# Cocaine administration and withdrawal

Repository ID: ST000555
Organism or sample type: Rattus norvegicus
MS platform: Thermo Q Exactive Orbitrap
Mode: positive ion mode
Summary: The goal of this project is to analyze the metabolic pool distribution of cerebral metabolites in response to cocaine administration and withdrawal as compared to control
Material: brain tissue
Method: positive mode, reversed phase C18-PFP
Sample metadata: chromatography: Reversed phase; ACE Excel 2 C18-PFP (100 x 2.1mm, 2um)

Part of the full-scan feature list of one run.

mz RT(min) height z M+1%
426.1 4.75 5.8e4 - -
568.6 4.75 5.1e4 - -
565.9 4.75 4.7e4 1 43
679.0 4.75 4.6e4 - -
558.5 4.75 4.4e4 - -
578.9 4.76 8.7e4 1 53
691.2 4.76 6.7e4 - -
692.0 4.76 5.7e4 - -
569.0 4.76 5.2e4 - -
583.7 4.76 5.0e4 - -
580.5 4.76 3.9e4 - -
570.2 4.76 3.2e4 - -
575.7 4.76 3.2e4 - -
593.8 4.77 5.1e4 - -
282.3 4.77 3.7e4 - -
602.0 4.77 3.6e4 - -
594.4 4.77 3.4e4 - -
262.1 4.77 3.2e4 - -
509.3 4.77 3.0e4 - -
338.0 4.78 5.9e4 - -
155.1 4.78 4.6e4 - -
601.0 4.78 4.3e4 - -
595.3 4.78 3.5e4 - -
409.1 4.79 8.2e4 1 33
89.3 4.79 4.3e4 - -
207.0 4.81 7.6e4 - -
473.2 4.82 3.0e4 - -
175.0 4.83 5.6e4 - -
242.1 4.84 5.5e4 - -
262.1 4.84 5.1e4 - -
219.1 4.85 5.3e4 - -
95.7 4.85 9.8e4 - -
348.1 4.85 4.0e4 - -
218.1 4.86 7.4e4 - -
284.1 4.86 4.7e4 - -
206.2 4.86 8.8e4 - -
172.3 4.87 6.4e4 - -
288.3 4.88 7.3e4 - -
230.2 4.89 4.6e4 - -
595.3 4.89 4.3e4 - -
